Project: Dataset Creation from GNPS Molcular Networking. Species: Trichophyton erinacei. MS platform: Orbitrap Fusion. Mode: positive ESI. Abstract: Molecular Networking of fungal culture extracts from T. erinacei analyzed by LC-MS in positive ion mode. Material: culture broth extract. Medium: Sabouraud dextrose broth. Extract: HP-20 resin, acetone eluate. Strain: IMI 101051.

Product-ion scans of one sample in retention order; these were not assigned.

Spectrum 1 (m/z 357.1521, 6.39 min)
128.057   1; 130.094   2; 143.111   2; 153.117   1; 164.073   7; 165.053   1; 171.123   7; 198.112   26; 199.109   4; 210.126   24; 210.989   2; 226.126   1; 243.057   1; 244.117   8; 289.166   2; 311.238   100; 312.245   26; 339.186   1

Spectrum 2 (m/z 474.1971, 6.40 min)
154.895   1; 181.038   4; 238.043   2; 245.079   11; 256.048   9; 302.065   2; 307.194   1; 313.091   3; 320.108   76; 321.061   8; 335.175   15; 336.203   1; 377.168   10; 381.078   1; 383.122   2; 393.114   1; 399.217   40; 405.115   1; 409.326   3; 410.222   100; 411.206   5; 411.895   1; 455.065   5; 456.258   4

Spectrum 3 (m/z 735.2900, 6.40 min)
286.179   22; 300.017   16; 383.041   14; 388.424   13; 414.135   15; 450.017   18; 466.168   12; 603.195   15; 621.132   14; 630.921   19; 638.360   17; 646.275   35; 654.117   17; 659.372   12; 660.457   37; 668.338   15; 669.246   33; 670.250   30; 672.286   15; 687.976   33; 689.064   20; 691.210   15; 692.643   15; 698.051   45; 699.052   51; 700.282   60; 708.372   14; 712.249   48; 716.335   52; 717.240   68; 718.255   100; 719.105   35; 721.288   27; 722.263   21; 725.906   37; 727.198   63

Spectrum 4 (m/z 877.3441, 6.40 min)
406.179   6; 407.005   2; 415.268   5; 416.184   4; 435.125   3; 463.291   19; 464.208   6; 560.172   10; 612.180   3; 622.366   5; 627.351   1; 673.322   3; 730.301   23; 731.424   14; 732.363   2; 833.481   2; 849.288   100; 850.285   29; 851.047   1; 859.335   2; 861.896   2; 864.148   2; 867.787   4

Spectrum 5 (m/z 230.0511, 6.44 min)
121.975   1; 143.978   5; 156.024   85; 156.946   15; 158.116   2; 160.178   4; 168.043   54; 168.989   9; 170.069   78; 172.040   2; 173.174   1; 174.041   2; 183.065   100; 184.080   63; 185.089   23; 186.079   10; 187.142   3; 188.107   9; 194.132   4; 199.136   2; 200.052   7; 201.074   10; 202.087   43; 211.137   2; 212.085   49; 212.856   2

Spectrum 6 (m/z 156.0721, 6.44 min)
73.342   1; 115.202   4; 125.960   2; 127.502   2; 128.180   5; 129.077   100; 130.118   7; 140.337   4

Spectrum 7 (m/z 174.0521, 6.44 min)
118.096   3; 129.968   8; 132.105   46; 144.083   8; 145.017   4; 146.097   6; 148.160   1; 156.110   100; 156.996   3; 167.213   2; 169.061   2

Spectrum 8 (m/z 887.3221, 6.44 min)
356.042   8; 381.333   16; 382.169   8; 438.089   7; 531.156   18; 532.210   10; 536.460   7; 551.268   9; 553.246   30; 554.115   5; 559.169   22; 576.230   6; 642.070   7; 670.158   15; 671.180   9; 673.103   10; 674.328   5; 698.414   12; 699.356   11; 712.270   6; 715.284   100; 716.318   29; 717.281   6; 727.228   16; 755.353   20; 773.507   6; 774.296   8; 790.381   46; 791.346   28; 826.468   8; 828.283   5; 852.344   11; 853.231   10; 869.415   33; 870.386   68; 871.404   15

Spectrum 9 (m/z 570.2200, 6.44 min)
242.098   10; 326.092   5; 329.283   5; 338.991   8; 356.078   17; 357.136   12; 369.946   8; 381.094   38; 383.279   16; 396.274   10; 398.154   86; 399.256   25; 411.247   8; 422.112   17; 422.997   8; 427.174   12; 438.241   19; 439.245   19; 455.126   17; 456.101   11; 473.205   37; 474.192   13; 484.182   5; 501.078   16; 511.141   7; 521.894   10; 526.101   5; 526.993   5; 534.210   7; 542.290   5; 543.103   10; 551.189   8; 552.384   41; 553.209   100; 554.343   6; 561.228   10

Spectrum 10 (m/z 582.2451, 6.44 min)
367.265   9; 437.132   9; 439.299   14; 440.411   8; 450.951   9; 466.097   16; 468.064   9; 470.082   7; 478.506   8; 479.461   14; 482.133   12; 485.176   10; 487.912   11; 504.928   12; 508.415   12; 509.510   11; 516.325   10; 521.187   9; 522.320   15; 528.336   9; 534.066   10; 535.176   12; 537.258   15; 538.099   9; 539.238   13; 545.143   15; 546.219   36; 550.443   8; 553.223   12; 554.216   41; 555.213   21; 563.267   51; 564.282   100; 565.187   77; 565.950   7; 573.465   11

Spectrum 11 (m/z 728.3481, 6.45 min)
265.276   9; 344.156   8; 543.231   14; 559.289   9; 561.221   10; 572.050   11; 577.195   10; 601.341   14; 614.152   9; 632.650   9; 634.017   12; 637.134   11; 650.339   16; 655.557   18; 656.545   26; 658.115   11; 661.090   20; 668.306   12; 673.364   9; 674.300   10; 675.265   9; 683.395   34; 684.172   10; 691.248   57; 692.258   32; 693.154   10; 696.073   10; 698.217   9; 700.227   15; 703.736   44; 704.916   9; 709.262   81; 710.268   100; 711.259   54; 718.363   14; 719.464   57

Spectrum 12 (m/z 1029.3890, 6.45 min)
415.306   9; 416.260   7; 487.312   13; 546.275   7; 597.390   8; 598.247   8; 615.346   60; 616.245   33; 656.230   11; 673.685   9; 727.092   7; 728.277   11; 729.411   6; 745.201   7; 755.363   37; 756.288   10; 762.328   9; 786.306   16; 787.480   6; 801.255   17; 804.334   6; 819.360   100; 820.330   30; 830.315   7; 882.689   7; 883.412   15; 884.318   9; 901.329   97; 902.228   28; 932.372   34; 933.290   24; 942.334   7; 943.800   5; 1010.370   9; 1011.396   68; 1012.450   45

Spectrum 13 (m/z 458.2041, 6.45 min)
201.196   2; 254.189   7; 258.040   3; 268.194   1; 270.057   2; 272.047   2; 285.090   9; 286.135   4; 287.027   2; 288.223   6; 300.317   2; 309.115   2; 327.217   11; 329.189   2; 341.145   2; 342.136   2; 345.124   2; 357.124   2; 359.140   4; 375.333   2; 386.076   2; 393.002   2; 395.377   2; 396.186   3; 401.479   2; 412.249   15; 413.242   4; 414.117   2; 422.158   20; 423.154   5; 429.078   2; 430.255   28; 431.172   5; 439.518   3; 440.207   100; 441.189   17

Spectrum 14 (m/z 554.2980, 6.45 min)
296.051   10; 301.242   9; 367.182   16; 409.226   17; 410.290   24; 422.148   9; 433.326   10; 438.193   12; 440.048   23; 441.198   13; 455.185   10; 458.120   9; 465.212   23; 468.562   10; 481.168   13; 488.190   55; 489.142   18; 491.165   12; 497.152   9; 499.739   16; 501.526   9; 509.286   15; 510.225   16; 512.946   9; 517.425   25; 518.148   18; 519.328   22; 520.997   15; 525.236   20; 526.184   40; 535.256   55; 536.181   100; 537.139   76; 538.520   17; 544.537   21; 545.445   32

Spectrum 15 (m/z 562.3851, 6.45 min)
331.249   7; 343.021   11; 391.183   6; 414.081   5; 429.121   13; 431.686   7; 458.170   6; 465.026   5; 475.870   8; 476.936   6; 484.537   6; 490.197   15; 491.275   5; 500.256   6; 505.650   6; 509.468   19; 510.217   5; 517.695   5; 519.420   9; 521.450   18; 523.103   5; 529.347   48; 530.300   28; 531.160   6; 532.548   7; 535.006   37; 535.713   9; 539.733   7; 544.497   100; 545.268   35; 546.171   5; 549.346   16; 553.431   85; 554.125   25; 555.233   13; 556.608   6

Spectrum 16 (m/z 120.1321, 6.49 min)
66.885   1; 92.533   3; 93.181   20; 103.019   100; 104.028   6

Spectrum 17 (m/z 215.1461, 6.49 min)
68.009   9; 69.979   2; 120.096   95; 121.071   4; 131.041   3; 158.063   3; 160.097   2; 170.084   19; 171.072   2; 187.141   100; 188.138   9

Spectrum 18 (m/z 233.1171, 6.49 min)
68.077   5; 86.056   56; 87.069   4; 94.007   2; 95.123   1; 104.073   3; 105.143   2; 114.136   4; 120.067   100; 131.905   1; 136.086   1; 141.993   1; 145.956   1; 148.053   5; 154.973   1; 162.066   2; 167.997   2; 170.106   77; 170.876   5; 171.889   2; 172.964   2; 176.192   1; 180.012   3; 186.104   2; 187.125   44; 188.113   65; 189.073   4; 189.992   1; 197.087   5; 205.169   11; 215.158   33; 216.048   3

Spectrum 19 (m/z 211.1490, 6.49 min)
134.080   2; 166.029   1; 167.032   23; 169.103   79; 170.185   11; 179.125   1; 180.983   1; 182.179   2; 183.009   3; 185.162   4; 193.118   100; 194.078   22; 195.014   6; 205.102   27; 206.144   19; 207.022   15; 208.066   2

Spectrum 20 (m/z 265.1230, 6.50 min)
134.052   2; 156.147   2; 159.948   2; 167.014   31; 167.894   5; 169.049   22; 170.070   3; 185.143   4; 193.037   9; 194.114   5; 195.061   27; 196.110   7; 206.072   14; 206.953   2; 208.070   8; 208.953   2; 211.115   33; 211.931   10; 213.055   4; 213.967   2; 218.038   3; 219.189   5; 220.248   7; 221.076   5; 222.077   56; 223.056   100; 224.025   25; 234.115   3; 235.111   79; 236.050   70; 237.074   80; 238.079   25; 246.106   7; 247.114   61; 248.080   17; 249.072   4

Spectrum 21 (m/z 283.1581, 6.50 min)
167.044   3; 195.156   4; 208.142   2; 211.139   21; 212.077   3; 213.073   1; 222.153   3; 223.157   11; 224.154   2; 235.136   16; 236.105   5; 237.110   5; 238.239   2; 239.081   100; 240.053   20; 247.092   21; 248.051   4; 253.102   3; 265.043   22; 266.067   6

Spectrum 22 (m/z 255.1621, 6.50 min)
95.910   9; 97.013   20; 118.062   3; 120.064   4; 134.072   4; 136.084   7; 137.148   10; 151.100   3; 158.067   4; 179.117   5; 184.204   5; 186.085   10; 187.020   16; 192.150   6; 193.194   3; 194.042   6; 200.034   17; 206.022   5; 207.077   10; 207.941   10; 209.074   11; 210.135   11; 211.201   17; 212.998   5; 214.036   8; 225.010   29; 228.036   4; 236.032   4; 237.013   100; 238.134   32

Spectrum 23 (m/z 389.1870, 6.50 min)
158.142   1; 245.229   15; 246.184   1; 323.201   91; 324.151   9; 329.091   2; 340.216   3; 341.208   2; 342.125   2; 344.181   1; 353.217   13; 358.100   1; 360.048   1; 361.395   1; 370.175   5; 371.224   100; 372.100   12; 379.823   1

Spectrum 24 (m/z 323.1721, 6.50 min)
108.075   2; 117.054   4; 135.101   8; 136.110   1; 141.098   9; 164.098   68; 164.912   10; 209.218   1; 210.172   98; 211.059   8; 255.154   3; 277.175   100; 278.210   19; 305.234   3

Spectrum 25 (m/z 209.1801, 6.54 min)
137.146   4; 149.140   30; 150.086   2; 161.087   4; 162.131   1; 163.133   25; 164.147   3; 165.107   7; 173.128   2; 179.098   2; 181.091   2; 191.152   100; 192.107   9

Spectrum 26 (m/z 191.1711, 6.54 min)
135.107   3; 136.158   4; 137.130   2; 149.104   25; 150.108   3; 161.121   13; 162.078   5; 163.153   100; 164.142   12; 173.126   16; 174.049   3

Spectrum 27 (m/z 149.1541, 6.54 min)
67.016   7; 67.922   5; 94.050   12; 106.020   9; 107.030   4; 107.932   11; 109.010   3; 109.856   11; 119.854   6; 121.032   42; 122.042   16; 130.044   3; 131.904   8; 133.089   40; 134.104   100; 134.980   6; 145.164   13

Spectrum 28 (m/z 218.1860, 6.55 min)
120.124   6; 121.113   8; 144.086   2; 146.087   2; 158.111   2; 160.111   2; 162.144   8; 172.158   6; 188.123   100; 189.069   10; 190.074   52; 191.014   5; 200.092   8

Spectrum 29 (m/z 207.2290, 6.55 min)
69.930   13; 87.089   15; 99.081   5; 103.042   8; 105.066   8; 111.091   5; 119.991   88; 120.979   27; 121.915   5; 133.061   7; 136.039   16; 140.141   5; 141.151   5; 144.102   7; 161.175   12; 162.098   100; 162.870   10; 164.131   5; 170.981   6; 175.994   5; 177.067   14; 178.039   5; 179.073   75; 179.958   10; 180.981   10; 188.153   19; 189.098   34; 190.097   36; 191.003   15; 200.200   8; 201.099   14; 202.031   4; 204.194   7

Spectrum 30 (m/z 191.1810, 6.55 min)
64.914   1; 68.101   10; 78.976   2; 92.065   1; 94.054   9; 104.008   2; 105.058   2; 107.088   13; 108.026   2; 108.935   2; 114.090   1; 117.125   2; 119.128   8; 120.049   8; 121.056   18; 122.027   7; 124.139   2; 132.065   3; 133.053   20; 134.077   10; 134.953   3; 143.090   2; 144.051   12; 145.099   14; 146.028   8; 146.958   4; 149.066   9; 154.071   3; 160.101   31; 161.082   100; 162.052   46; 163.056   33; 172.125   43; 173.057   14; 174.188   5; 188.028   14

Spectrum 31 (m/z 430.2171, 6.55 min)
168.067   9; 173.167   16; 230.168   5; 241.014   7; 258.197   48; 259.128   12; 267.142   9; 269.128   5; 283.293   12; 287.027   5; 297.122   6; 298.162   6; 311.104   8; 342.915   9; 359.032   7; 364.142   59; 365.129   16; 370.173   5; 372.400   6; 376.097   7; 383.221   24; 384.193   21; 385.349   18; 387.160   11; 394.194   42; 395.140   19; 399.265   14; 400.344   8; 401.200   15; 402.176   51; 403.181   14; 411.180   18; 412.145   58; 413.176   100; 414.171   10; 421.471   6

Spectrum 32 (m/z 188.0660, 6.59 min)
91.045   1; 92.023   4; 92.992   1; 103.932   2; 105.931   2; 117.122   15; 118.057   7; 119.107   7; 120.096   16; 121.019   1; 128.042   2; 132.038   85; 133.111   7; 134.137   4; 138.083   1; 141.979   3; 145.071   1; 146.069   50; 147.102   5; 158.136   4; 159.052   13; 160.068   100; 161.079   12; 165.182   2; 169.886   3; 173.124   3

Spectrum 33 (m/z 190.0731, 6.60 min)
92.052   2; 92.936   2; 96.072   1; 105.013   2; 107.133   24; 117.088   2; 118.007   7; 119.044   4; 120.031   16; 121.119   50; 121.994   3; 132.050   4; 133.065   4; 134.163   10; 136.032   2; 143.096   5; 143.959   22; 145.045   7; 146.090   11; 147.161   7; 148.045   5; 149.016   2; 154.060   3; 160.107   46; 161.002   28; 162.125   100; 163.196   4; 172.090   46; 173.073   8

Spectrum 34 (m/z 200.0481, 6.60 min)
101.922   4; 117.052   7; 118.084   4; 126.869   2; 129.926   6; 143.914   3; 144.971   4; 148.066   2; 150.108   2; 154.141   6; 155.988   2; 157.987   30; 158.825   6; 160.134   2; 171.001   7; 172.048   100; 173.039   21; 191.150   4

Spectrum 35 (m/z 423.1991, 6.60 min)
250.087   4; 279.161   17; 280.045   1; 291.093   1; 357.224   88; 358.138   5; 363.067   1; 387.180   7; 388.233   2; 394.283   2; 395.350   2; 404.196   4; 405.203   100; 406.150   9

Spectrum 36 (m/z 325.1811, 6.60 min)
183.131   15; 184.018   3; 211.187   6; 212.094   18; 213.046   3; 240.042   2; 250.121   35; 251.059   7; 254.085   6; 268.150   1; 269.130   1; 280.091   1; 280.901   1; 297.221   100; 298.072   11; 307.121   1

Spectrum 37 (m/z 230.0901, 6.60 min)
144.041   5; 156.079   74; 157.039   10; 158.051   5; 160.095   3; 168.112   51; 169.131   9; 170.073   96; 171.049   6; 171.980   1; 173.142   2; 183.131   100; 184.109   56; 185.091   19; 186.065   13; 188.138   4; 194.027   3; 195.074   1; 200.065   8; 201.129   12; 202.103   36; 202.980   2; 211.035   3; 212.069   47; 213.097   3

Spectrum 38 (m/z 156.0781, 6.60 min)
110.971   1; 127.113   2; 128.042   7; 129.073   100; 129.978   13

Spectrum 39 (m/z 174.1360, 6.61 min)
130.000   5; 132.141   43; 133.085   5; 144.030   7; 144.996   7; 146.172   17; 147.137   3; 156.072   100; 157.088   2; 162.961   2; 167.154   2; 168.108   1

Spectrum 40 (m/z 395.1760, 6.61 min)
122.057   18; 168.119   35; 168.937   7; 234.995   11; 235.985   9; 244.128   7; 245.162   8; 247.206   8; 249.095   30; 260.991   7; 265.070   15; 279.185   8; 281.147   11; 295.986   8; 303.090   7; 306.112   8; 306.995   9; 319.255   17; 322.195   11; 331.310   13; 332.232   9; 335.155   15; 348.081   10; 349.173   54; 350.125   41; 351.167   18; 352.061   10; 358.116   13; 364.202   11; 365.146   31; 366.178   37; 367.263   38; 368.131   10; 376.165   60; 377.110   100; 378.135   49
